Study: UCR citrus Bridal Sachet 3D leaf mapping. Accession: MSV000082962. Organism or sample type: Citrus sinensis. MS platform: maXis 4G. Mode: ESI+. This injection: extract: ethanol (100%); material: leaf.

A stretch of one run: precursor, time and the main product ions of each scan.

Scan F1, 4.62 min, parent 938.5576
938.551 | 100; 673.478 | 18; 655.462 | 15; 857.499 | 9; 133.080 | 9; 899.515 | 8; 177.056 | 6; 900.529 | 6; 674.487 | 6; 899.850 | 5; 89.055 | 5; 177.108 | 5; 97.099 | 5; 467.079 | 5

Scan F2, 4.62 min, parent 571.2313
569.293 | 100; 571.234 | 87; 159.114 | 65; 323.178 | 45; 479.266 | 24; 462.228 | 22; 117.069 | 21; 568.273 | 15; 448.901 | 15; 454.537 | 15; 556.913 | 15; 437.234 | 14; 237.096 | 14; 262.132 | 13

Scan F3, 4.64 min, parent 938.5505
938.557 | 100; 673.473 | 38; 89.054 | 17; 133.083 | 16; 899.515 | 14; 655.463 | 13; 656.458 | 10; 875.428 | 10; 861.629 | 9; 674.500 | 8; 96.923 | 8; 253.110 | 8; 542.276 | 8; 921.927 | 8

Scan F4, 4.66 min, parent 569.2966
569.291 | 100; 567.284 | 10; 159.111 | 10; 305.161 | 10; 487.221 | 10; 391.996 | 9; 566.268 | 9; 531.157 | 8; 127.039 | 8; 407.067 | 8; 468.838 | 7; 242.121 | 6; 437.187 | 6; 367.229 | 6

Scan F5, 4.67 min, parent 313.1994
313.202 | 100; 183.100 | 11; 158.927 | 8; 279.102 | 7; 311.155 | 7; 98.982 | 7; 153.088 | 7; 247.012 | 7; 238.917 | 6; 79.051 | 5; 151.078 | 5; 89.052 | 5; 176.120 | 5; 149.055 | 5

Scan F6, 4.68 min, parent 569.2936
569.297 | 100; 505.153 | 12; 563.523 | 12; 505.470 | 11; 362.967 | 10; 567.272 | 10; 511.134 | 9; 167.027 | 8; 329.282 | 8; 163.113 | 8; 421.149 | 8; 430.702 | 8; 461.096 | 8; 243.160 | 8

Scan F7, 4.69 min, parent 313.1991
313.198 | 100; 89.056 | 6; 131.043 | 6; 103.050 | 5; 301.082 | 5; 275.170 | 5; 161.056 | 5; 226.061 | 5

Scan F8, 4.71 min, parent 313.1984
313.200 | 100; 282.049 | 14; 300.068 | 12; 254.056 | 10; 311.178 | 8; 279.174 | 8; 124.014 | 7; 237.084 | 6; 274.988 | 5; 303.681 | 5; 205.033 | 5; 231.086 | 5; 238.150 | 5; 252.042 | 5

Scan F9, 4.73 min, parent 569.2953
569.292 | 100; 197.071 | 11; 433.795 | 10; 378.980 | 10; 512.653 | 10; 567.311 | 10; 129.015 | 9; 167.006 | 9; 395.129 | 9; 526.506 | 9; 89.034 | 9; 145.048 | 9; 515.110 | 9; 99.042 | 8

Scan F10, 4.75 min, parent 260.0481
224.065 | 100; 225.046 | 96; 223.065 | 67; 226.048 | 57; 195.031 | 43; 207.034 | 29; 227.041 | 27; 167.006 | 23; 186.031 | 21; 260.045 | 19; 209.012 | 17; 229.015 | 17; 227.020 | 14; 196.037 | 13

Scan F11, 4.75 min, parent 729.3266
729.333 | 100; 631.249 | 9; 568.289 | 7; 727.384 | 6; 449.340 | 6; 89.055 | 5; 365.218 | 5; 271.166 | 5; 567.275 | 5; 571.694 | 5; 193.127 | 5; 380.184 | 5; 177.048 | 4; 109.062 | 4

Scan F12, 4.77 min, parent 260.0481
225.044 | 100; 226.043 | 69; 224.064 | 55; 260.049 | 27; 223.066 | 20; 227.041 | 17; 224.028 | 15; 227.025 | 14; 210.016 | 13; 241.027 | 12; 169.036 | 12; 149.014 | 10; 228.019 | 10; 186.026 | 9

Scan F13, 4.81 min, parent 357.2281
357.229 | 100; 329.056 | 22; 344.090 | 17; 170.104 | 11; 296.139 | 11; 285.114 | 8; 184.974 | 8; 301.078 | 7; 311.066 | 7; 330.061 | 7; 247.080 | 6; 330.083 | 6; 140.115 | 6; 227.125 | 6

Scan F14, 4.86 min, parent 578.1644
578.165 | 100; 386.084 | 39; 371.065 | 36; 308.036 | 18; 402.110 | 16; 372.065 | 15; 387.088 | 15; 363.058 | 13; 181.016 | 12; 299.036 | 12; 379.080 | 11; 133.086 | 11; 339.215 | 11; 349.241 | 11

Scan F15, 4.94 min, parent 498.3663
175.132 | 100; 498.365 | 85; 483.348 | 79; 117.090 | 54; 232.165 | 49; 115.076 | 35; 233.173 | 34; 482.355 | 34; 325.208 | 33; 495.253 | 32; 388.271 | 31; 405.130 | 31; 366.175 | 30; 456.182 | 30

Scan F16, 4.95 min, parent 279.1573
279.159 | 100; 179.106 | 11; 197.955 | 6; 152.978 | 6; 223.099 | 6; 186.991 | 4; 254.993 | 4; 276.162 | 4

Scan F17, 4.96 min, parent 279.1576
279.159 | 100; 219.064 | 6; 164.103 | 6; 194.087 | 5; 124.003 | 4; 135.116 | 4; 128.044 | 4; 219.103 | 4; 260.045 | 4; 136.072 | 3; 255.959 | 3; 277.138 | 3; 87.077 | 3; 144.082 | 2

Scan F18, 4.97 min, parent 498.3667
498.363 | 100; 175.130 | 41; 483.354 | 22; 117.089 | 22; 231.158 | 15; 329.124 | 14; 482.345 | 13; 495.239 | 12; 469.382 | 12; 116.080 | 10; 233.173 | 10; 463.324 | 10; 407.655 | 9; 487.120 | 9

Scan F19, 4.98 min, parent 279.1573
279.160 | 100; 277.156 | 12; 239.070 | 11; 144.080 | 9; 143.078 | 8; 217.158 | 7; 234.964 | 6; 192.003 | 5

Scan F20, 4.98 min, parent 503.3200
503.319 | 100; 501.314 | 8; 175.130 | 3; 293.223 | 3; 335.088 | 3; 96.920 | 2; 400.104 | 2; 413.164 | 2; 379.114 | 2; 174.900 | 2; 248.082 | 2; 394.078 | 2; 423.956 | 2; 500.381 | 2

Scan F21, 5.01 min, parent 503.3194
503.324 | 100; 80.051 | 4; 389.204 | 3; 443.173 | 3; 217.182 | 3; 173.112 | 2; 176.151 | 2; 364.210 | 2; 271.022 | 2; 439.051 | 2; 483.358 | 2; 460.022 | 2; 337.154 | 2; 492.112 | 2

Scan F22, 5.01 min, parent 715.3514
715.353 | 100; 553.298 | 10; 352.258 | 4; 493.166 | 4; 560.646 | 4; 648.754 | 4; 259.213 | 3; 127.053 | 3; 279.019 | 3; 287.082 | 3; 353.195 | 3; 543.118 | 3; 571.341 | 3; 704.375 | 3

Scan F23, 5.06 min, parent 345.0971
345.102 | 100; 330.074 | 57; 343.120 | 37; 286.047 | 26; 301.072 | 25; 314.040 | 18; 298.141 | 18; 198.017 | 17; 312.065 | 16; 114.048 | 15; 296.911 | 14; 284.687 | 13; 185.063 | 12; 285.026 | 12

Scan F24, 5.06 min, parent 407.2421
407.238 | 100; 101.053 | 20; 115.112 | 10; 295.062 | 9; 211.060 | 9; 256.116 | 8; 375.066 | 8; 307.989 | 7; 373.265 | 7; 257.086 | 7; 179.031 | 6; 264.895 | 6; 334.978 | 6; 397.211 | 6

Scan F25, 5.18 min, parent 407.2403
407.239 | 100; 405.163 | 25; 229.999 | 18; 405.271 | 18; 178.961 | 16; 97.058 | 13; 241.067 | 13; 347.106 | 13; 282.104 | 12; 359.155 | 11; 301.110 | 9; 208.108 | 9; 218.094 | 9; 227.120 | 9

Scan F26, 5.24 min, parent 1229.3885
425.123 | 100; 827.256 | 25; 426.126 | 21; 395.075 | 19; 828.258 | 11; 410.098 | 6; 396.079 | 3; 427.128 | 3; 829.261 | 3

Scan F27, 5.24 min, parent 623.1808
623.184 | 100; 401.067 | 40; 416.098 | 15; 409.083 | 12; 407.088 | 9; 312.063 | 8; 339.067 | 8; 344.058 | 8; 343.085 | 7; 402.071 | 6; 593.620 | 6; 410.089 | 6; 615.669 | 5; 357.056 | 5

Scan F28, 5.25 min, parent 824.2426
425.123 | 100; 395.077 | 17; 426.126 | 16; 410.099 | 8; 396.081 | 3

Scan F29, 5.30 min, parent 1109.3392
365.102 | 100; 425.122 | 33; 767.234 | 19; 366.103 | 13; 707.212 | 10; 395.075 | 7; 768.231 | 6; 426.126 | 5; 335.053 | 4; 708.216 | 4

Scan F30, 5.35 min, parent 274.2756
274.277 | 100; 241.059 | 12; 210.014 | 6; 139.051 | 5; 231.061 | 5; 241.237 | 5; 211.122 | 5; 226.032 | 4; 204.051 | 4; 247.059 | 4; 106.086 | 4; 217.076 | 4; 256.259 | 4; 245.050 | 3

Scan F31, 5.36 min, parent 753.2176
365.101 | 100; 366.103 | 26; 412.106 | 13; 320.884 | 11; 411.109 | 9; 522.107 | 8; 487.326 | 8; 573.318 | 8; 351.196 | 8; 504.929 | 8; 133.084 | 7; 165.054 | 7; 365.148 | 7; 438.063 | 7

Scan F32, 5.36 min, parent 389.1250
389.126 | 100; 331.080 | 13; 356.092 | 9; 374.099 | 6; 313.068 | 4; 373.094 | 2; 357.095 | 2; 328.096 | 2; 332.086 | 2; 341.066 | 2; 359.079 | 2; 273.041 | 1; 316.054 | 1; 355.082 | 1

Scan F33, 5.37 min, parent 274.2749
274.276 | 100; 88.071 | 15; 255.158 | 9; 245.051 | 7; 253.062 | 7; 227.035 | 6; 102.084 | 5; 260.069 | 5; 132.984 | 5; 262.051 | 5; 249.114 | 5; 135.111 | 5; 189.008 | 5; 226.025 | 5

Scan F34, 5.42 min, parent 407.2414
407.243 | 100; 367.178 | 5; 382.919 | 5; 405.148 | 5; 155.102 | 5; 345.140 | 5; 367.654 | 4; 375.094 | 4; 154.941 | 4; 212.106 | 4; 171.116 | 4; 197.126 | 3; 405.244 | 3; 224.070 | 3

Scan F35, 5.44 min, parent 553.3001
553.300 | 100; 551.285 | 56; 262.122 | 8; 449.072 | 8; 503.273 | 8; 479.733 | 7; 497.801 | 7; 507.358 | 7; 311.063 | 7; 409.165 | 7; 259.867 | 6; 383.238 | 6; 483.228 | 6; 491.529 | 6

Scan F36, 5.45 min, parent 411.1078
411.111 | 100; 114.954 | 11; 255.130 | 9; 409.269 | 9; 101.069 | 8; 295.155 | 8; 292.077 | 7; 256.862 | 7; 368.947 | 7; 377.044 | 7; 388.891 | 6; 203.166 | 6; 245.148 | 6; 278.971 | 6

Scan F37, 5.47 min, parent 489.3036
489.306 | 100; 470.210 | 7; 487.320 | 7; 205.039 | 6; 148.999 | 6; 216.918 | 6; 471.328 | 6; 250.935 | 6; 227.057 | 6; 460.770 | 6; 486.931 | 6; 103.035 | 5; 287.113 | 5; 105.065 | 5

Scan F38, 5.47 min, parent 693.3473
693.348 | 100; 373.128 | 12; 474.301 | 8; 475.302 | 8; 319.167 | 7; 189.115 | 7; 277.224 | 6; 377.241 | 6; 492.306 | 6; 131.073 | 6; 252.136 | 6; 93.066 | 6; 595.147 | 6; 561.847 | 5

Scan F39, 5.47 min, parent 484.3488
101.056 | 100; 217.146 | 29; 467.317 | 20; 159.097 | 19; 484.352 | 19; 300.936 | 12; 323.215 | 12; 405.302 | 12; 234.200 | 11; 434.845 | 11; 214.974 | 11; 275.196 | 11; 338.963 | 11; 359.203 | 10

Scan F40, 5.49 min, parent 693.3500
693.348 | 100; 469.209 | 19; 499.227 | 10; 619.716 | 10; 329.064 | 10; 631.042 | 10; 111.080 | 9; 465.052 | 9; 352.268 | 9; 294.229 | 8; 426.151 | 8; 610.818 | 8; 416.128 | 8; 351.263 | 8

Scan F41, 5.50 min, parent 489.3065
489.302 | 100; 433.143 | 16; 478.252 | 12; 438.172 | 12; 419.146 | 11; 116.976 | 10; 367.182 | 10; 170.902 | 9; 317.108 | 9; 448.099 | 9; 189.017 | 9; 394.061 | 9; 352.873 | 9; 403.132 | 9

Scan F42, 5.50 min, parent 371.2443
371.242 | 100; 311.181 | 12; 327.050 | 11; 327.097 | 9; 325.189 | 8; 193.159 | 8; 363.694 | 8; 330.110 | 7; 315.142 | 7; 251.125 | 7; 272.055 | 6; 347.093 | 6; 181.008 | 6; 219.019 | 6

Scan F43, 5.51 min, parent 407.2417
407.240 | 100; 405.228 | 23; 177.049 | 14; 237.086 | 8; 134.999 | 8; 385.198 | 7; 365.081 | 6; 199.932 | 6; 345.145 | 6; 398.197 | 6; 145.119 | 5; 143.092 | 4; 219.068 | 4; 297.168 | 4

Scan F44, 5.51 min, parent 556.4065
556.405 | 100; 117.087 | 37; 175.129 | 20; 233.174 | 15; 291.214 | 15; 541.394 | 15; 127.035 | 12; 249.008 | 11; 396.221 | 11; 525.350 | 10; 99.040 | 10; 521.366 | 10; 97.062 | 10; 191.117 | 10

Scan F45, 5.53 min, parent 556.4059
556.411 | 100; 115.072 | 19; 117.087 | 17; 175.134 | 16; 539.381 | 13; 234.177 | 13; 505.063 | 12; 217.183 | 11; 233.204 | 11; 347.214 | 11; 333.052 | 11; 101.057 | 10; 173.112 | 10; 332.951 | 10

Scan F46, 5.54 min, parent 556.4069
556.407 | 100; 117.089 | 67; 175.131 | 41; 115.076 | 20; 291.221 | 20; 231.156 | 16; 287.186 | 16; 350.263 | 15; 315.154 | 14; 553.307 | 13; 202.987 | 13; 321.750 | 13; 500.199 | 13; 320.072 | 12

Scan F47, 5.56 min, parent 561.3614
561.364 | 100; 517.190 | 8; 558.403 | 6; 165.069 | 4; 235.065 | 4; 543.415 | 3; 227.046 | 3; 559.347 | 3; 515.261 | 3; 401.214 | 3; 515.218 | 3; 406.724 | 3; 559.428 | 3; 259.199 | 2

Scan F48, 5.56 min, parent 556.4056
556.409 | 100; 117.087 | 39; 175.139 | 38; 233.176 | 34; 115.071 | 26; 401.209 | 26; 293.038 | 24; 503.329 | 21; 125.037 | 17; 93.051 | 15; 380.734 | 15; 307.209 | 14; 511.338 | 14; 518.191 | 14

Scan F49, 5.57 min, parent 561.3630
561.362 | 100; 559.389 | 7; 436.130 | 6; 80.049 | 5; 360.082 | 5; 141.066 | 5; 542.337 | 5; 271.066 | 4; 274.115 | 4; 309.206 | 4; 506.303 | 4; 515.235 | 4; 541.305 | 4; 434.241 | 4

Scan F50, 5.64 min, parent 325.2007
323.146 | 100; 325.197 | 58; 150.065 | 9; 131.001 | 8; 173.133 | 7; 261.079 | 7; 242.071 | 7; 189.103 | 6; 272.114 | 6; 274.770 | 5

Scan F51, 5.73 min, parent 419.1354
419.140 | 100; 389.090 | 52; 390.089 | 13; 361.094 | 13; 404.111 | 10; 303.050 | 8; 371.073 | 8; 331.041 | 6; 355.096 | 6; 284.045 | 6; 357.099 | 5; 394.692 | 5; 306.063 | 5; 323.107 | 5

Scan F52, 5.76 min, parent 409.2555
409.259 | 100; 407.235 | 17; 360.200 | 12; 275.137 | 11; 289.115 | 11; 379.178 | 10; 253.179 | 8; 204.062 | 8; 149.016 | 7; 267.113 | 7; 305.085 | 7; 178.080 | 6; 279.211 | 6; 300.919 | 6

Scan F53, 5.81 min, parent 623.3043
621.417 | 100; 323.150 | 89; 324.155 | 13; 251.142 | 7; 620.437 | 6; 279.156 | 6; 574.144 | 5; 228.014 | 4; 621.511 | 4; 620.522 | 4; 133.066 | 4; 325.156 | 4; 601.196 | 4; 519.431 | 4

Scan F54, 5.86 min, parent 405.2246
405.228 | 100; 373.088 | 34; 296.237 | 12; 403.114 | 12; 197.035 | 11; 367.177 | 11; 353.181 | 10; 334.012 | 9; 145.047 | 9; 193.005 | 9; 315.161 | 9; 83.083 | 8; 177.111 | 8; 269.169 | 8

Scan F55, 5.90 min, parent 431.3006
431.298 | 100; 338.041 | 12; 285.142 | 10; 183.046 | 10; 381.035 | 10; 357.085 | 9; 422.230 | 8; 165.067 | 8; 317.179 | 8; 364.075 | 8; 358.079 | 8; 364.972 | 8; 379.182 | 8; 383.102 | 8

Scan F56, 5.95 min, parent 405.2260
405.227 | 100; 375.058 | 7; 332.047 | 4; 301.215 | 4; 373.095 | 3; 402.748 | 3; 227.070 | 3; 347.081 | 3; 402.232 | 3; 230.997 | 3; 329.876 | 3; 291.001 | 2; 402.720 | 2; 351.257 | 2

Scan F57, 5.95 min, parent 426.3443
330.073 | 100; 329.067 | 76; 117.089 | 60; 409.316 | 43; 331.076 | 37; 233.175 | 31; 426.343 | 27; 235.187 | 26; 175.132 | 24; 301.074 | 22; 315.048 | 14; 335.097 | 13; 297.098 | 12; 234.175 | 12

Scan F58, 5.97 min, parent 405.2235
405.226 | 100; 375.067 | 46; 357.065 | 31; 332.053 | 20; 347.075 | 19; 390.090 | 16; 403.130 | 11; 317.031 | 9; 376.075 | 9; 334.059 | 9; 273.085 | 8; 269.149 | 7; 348.082 | 7; 359.058 | 6

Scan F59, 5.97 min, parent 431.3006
431.302 | 100; 429.274 | 11; 314.064 | 10; 242.097 | 10; 357.031 | 10; 364.157 | 9; 299.126 | 7; 380.015 | 6; 301.105 | 6; 305.236 | 6; 306.161 | 6; 399.112 | 6; 151.091 | 5; 321.178 | 5

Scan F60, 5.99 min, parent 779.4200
779.419 | 100; 285.108 | 13; 469.211 | 11; 188.068 | 11; 752.637 | 10; 91.054 | 9; 353.143 | 8; 497.546 | 8; 777.400 | 8; 175.145 | 8; 776.448 | 8; 194.931 | 7; 172.126 | 7; 179.905 | 7

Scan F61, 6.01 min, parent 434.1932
434.193 | 100; 299.119 | 27; 431.298 | 22; 263.097 | 13; 322.120 | 13; 270.021 | 12; 270.111 | 12; 432.288 | 12; 300.118 | 11; 405.066 | 11; 331.121 | 11; 349.069 | 11; 395.107 | 11; 133.100 | 10

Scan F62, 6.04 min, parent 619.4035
619.401 | 100; 233.185 | 4; 291.212 | 4; 411.108 | 4; 234.201 | 3; 617.397 | 3; 383.090 | 3; 529.776 | 3; 519.045 | 3; 175.120 | 3; 382.288 | 3; 419.003 | 3; 427.066 | 3; 211.129 | 2

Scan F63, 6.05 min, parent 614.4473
614.452 | 100; 117.086 | 52; 115.069 | 36; 233.175 | 27; 349.266 | 19; 303.087 | 19; 99.079 | 16; 209.118 | 16; 177.019 | 15; 487.348 | 15; 611.078 | 15; 200.912 | 14; 290.183 | 14; 421.282 | 13

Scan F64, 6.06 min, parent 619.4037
619.405 | 100; 163.112 | 6; 297.041 | 5; 616.465 | 4; 519.561 | 3; 353.217 | 3; 389.131 | 3; 410.067 | 3; 462.230 | 3; 485.897 | 3; 119.085 | 3; 334.946 | 3; 349.260 | 3; 436.066 | 3

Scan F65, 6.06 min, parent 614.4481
614.455 | 100; 175.131 | 73; 117.083 | 53; 336.023 | 43; 115.068 | 40; 157.122 | 37; 195.043 | 37; 233.183 | 37; 247.153 | 37; 405.189 | 36; 611.414 | 31; 594.161 | 29; 398.967 | 26; 234.174 | 25

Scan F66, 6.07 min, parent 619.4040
619.402 | 100; 616.463 | 5; 291.218 | 4; 180.995 | 4; 491.129 | 3; 616.499 | 3; 603.431 | 3; 133.087 | 3; 217.015 | 3; 140.065 | 2; 275.236 | 2; 278.216 | 2; 323.149 | 2; 175.019 | 2

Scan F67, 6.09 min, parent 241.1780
81.027 | 100; 183.136 | 49; 139.071 | 39; 153.085 | 33; 184.139 | 17; 142.055 | 12; 110.067 | 10; 109.058 | 10; 140.076 | 7; 234.031 | 7; 154.087 | 6; 199.051 | 6; 168.110 | 6; 232.070 | 6

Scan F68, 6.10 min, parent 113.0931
113.092 | 100; 95.081 | 43; 110.016 | 7; 90.932 | 6; 96.089 | 6; 74.938 | 5; 96.069 | 4

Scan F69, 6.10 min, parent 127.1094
127.108 | 100; 95.080 | 63; 85.059 | 18; 84.953 | 7; 99.082 | 7; 96.084 | 6; 97.096 | 6; 93.078 | 4

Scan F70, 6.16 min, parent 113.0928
113.092 | 100; 95.082 | 39; 96.086 | 10; 89.955 | 8; 100.938 | 8; 101.029 | 4

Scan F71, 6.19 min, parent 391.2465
391.249 | 100; 389.123 | 77; 360.078 | 22; 359.078 | 14; 356.085 | 12; 341.062 | 11; 330.081 | 11; 261.172 | 10; 260.172 | 10; 345.126 | 10; 342.064 | 9; 331.087 | 8; 263.130 | 7; 326.027 | 7

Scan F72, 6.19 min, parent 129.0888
129.090 | 100; 97.060 | 49; 111.081 | 27; 127.055 | 10; 84.077 | 9; 99.075 | 8; 107.965 | 6; 87.072 | 5

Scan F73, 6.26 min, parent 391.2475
391.249 | 100; 389.123 | 31; 331.081 | 10; 359.088 | 9; 341.067 | 7; 194.945 | 6; 269.041 | 6; 151.073 | 5; 356.082 | 5; 389.160 | 5; 185.065 | 4; 236.964 | 4; 149.092 | 4; 146.108 | 4

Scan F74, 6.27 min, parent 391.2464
391.247 | 100; 389.130 | 11; 331.081 | 3; 245.053 | 3; 251.013 | 3; 353.284 | 3; 326.078 | 3; 356.093 | 2; 300.035 | 2; 382.457 | 2; 357.089 | 2; 230.048 | 2; 325.117 | 2; 313.077 | 2

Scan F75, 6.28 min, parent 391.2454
391.246 | 100; 389.121 | 30; 374.093 | 7; 331.084 | 4; 359.084 | 3; 375.196 | 3; 264.173 | 3; 223.178 | 3; 337.219 | 2; 373.101 | 2; 334.108 | 2; 389.243 | 2; 336.258 | 2; 341.063 | 2

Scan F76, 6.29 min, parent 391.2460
391.247 | 100; 389.124 | 41; 359.082 | 20; 389.247 | 9; 364.010 | 8; 374.103 | 8; 245.061 | 7; 356.058 | 7; 85.024 | 6; 378.961 | 6; 316.050 | 5; 151.024 | 5; 227.032 | 5; 165.054 | 4

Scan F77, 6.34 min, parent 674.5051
674.512 | 100; 657.484 | 86; 175.132 | 61; 117.091 | 36; 115.070 | 23; 233.173 | 20; 349.260 | 18; 157.124 | 17; 291.222 | 16; 458.513 | 15; 178.090 | 14; 367.281 | 14; 484.363 | 14; 549.252 | 14

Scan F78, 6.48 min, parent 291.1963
291.199 | 100; 145.099 | 13; 263.095 | 9; 273.177 | 9; 95.082 | 9; 175.112 | 8; 275.224 | 8; 277.101 | 8; 93.066 | 7; 147.079 | 7; 251.149 | 7; 256.173 | 7; 123.073 | 7; 165.097 | 6

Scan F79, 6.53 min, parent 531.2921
531.292 | 100; 528.409 | 12; 145.130 | 11; 336.951 | 7; 251.124 | 7; 515.358 | 7; 117.089 | 7; 271.044 | 7; 529.353 | 6; 498.488 | 5; 529.430 | 5; 301.072 | 5; 282.172 | 5; 289.143 | 5

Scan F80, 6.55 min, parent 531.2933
531.294 | 100; 515.363 | 11; 165.087 | 9; 529.278 | 8; 303.157 | 7; 516.350 | 7; 117.994 | 6; 151.103 | 6; 410.160 | 6; 285.155 | 6; 304.143 | 6; 481.283 | 6; 529.402 | 6; 449.186 | 6

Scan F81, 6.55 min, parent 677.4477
677.445 | 100; 495.329 | 6; 117.089 | 5; 620.478 | 5; 342.916 | 5; 587.141 | 5; 562.108 | 5; 620.203 | 5; 323.039 | 4; 638.410 | 4; 100.947 | 4; 234.190 | 4; 265.148 | 4; 271.085 | 4

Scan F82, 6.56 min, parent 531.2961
531.289 | 100; 529.317 | 9; 308.152 | 8; 147.073 | 7; 214.135 | 7; 251.126 | 7; 224.097 | 7; 163.116 | 6; 161.096 | 6; 319.111 | 6; 515.380 | 6; 159.097 | 6; 235.120 | 6; 209.115 | 6

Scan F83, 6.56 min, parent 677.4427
677.444 | 100; 674.493 | 15; 675.458 | 7; 370.698 | 7; 223.010 | 7; 350.160 | 7; 435.773 | 5; 176.135 | 5; 87.041 | 5; 407.046 | 5; 513.970 | 5; 160.927 | 4; 246.989 | 4; 475.201 | 4

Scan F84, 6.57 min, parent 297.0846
283.029 | 100; 267.001 | 67; 225.044 | 45; 281.051 | 38; 284.030 | 33; 227.016 | 18; 192.984 | 13; 226.035 | 13; 209.190 | 12; 248.984 | 11; 266.018 | 11; 91.051 | 11; 227.053 | 11; 89.057 | 10

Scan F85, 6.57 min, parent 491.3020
489.345 | 100; 399.066 | 14; 321.868 | 12; 473.299 | 11; 229.158 | 11; 430.065 | 10; 388.034 | 10; 157.009 | 10; 371.073 | 9; 472.057 | 9; 474.314 | 9; 489.157 | 9; 488.353 | 9; 285.098 | 9

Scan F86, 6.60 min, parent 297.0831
283.033 | 100; 225.045 | 58; 266.998 | 50; 268.005 | 37; 285.032 | 33; 281.052 | 30; 282.048 | 17; 258.063 | 14; 178.995 | 13; 196.022 | 13; 249.992 | 13; 280.176 | 13; 284.034 | 13; 209.008 | 12

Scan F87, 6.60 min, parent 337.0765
337.076 | 100; 225.044 | 6; 268.158 | 6; 296.155 | 6; 171.126 | 5; 210.119 | 5; 244.996 | 5; 275.203 | 4; 202.108 | 4; 227.037 | 4; 335.087 | 4; 153.094 | 4; 196.036 | 4; 248.924 | 4

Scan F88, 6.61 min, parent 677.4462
677.454 | 100; 392.856 | 9; 443.708 | 9; 244.868 | 8; 674.445 | 7; 117.095 | 7; 365.084 | 7; 486.211 | 7; 309.104 | 6; 479.226 | 6; 265.181 | 6; 352.262 | 6; 439.163 | 6; 477.863 | 6

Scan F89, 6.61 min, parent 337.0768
337.076 | 100; 301.070 | 7; 263.003 | 6; 203.007 | 6; 266.950 | 6; 304.903 | 5; 321.166 | 5; 257.097 | 5; 178.990 | 4; 273.114 | 4; 294.218 | 4; 237.157 | 3; 245.192 | 3; 335.069 | 3

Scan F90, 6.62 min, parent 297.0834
283.028 | 100; 285.029 | 57; 267.004 | 51; 87.041 | 50; 124.118 | 49; 281.057 | 47; 165.064 | 42; 225.042 | 40; 232.931 | 38; 284.027 | 36; 191.134 | 35; 225.012 | 35; 287.262 | 35; 207.035 | 33

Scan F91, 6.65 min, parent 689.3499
689.348 | 100; 465.213 | 11; 587.095 | 6; 409.012 | 5; 317.252 | 5; 267.086 | 4; 550.010 | 4; 219.102 | 4; 83.079 | 4; 343.289 | 4; 282.183 | 3; 301.210 | 3; 327.259 | 3; 465.095 | 3
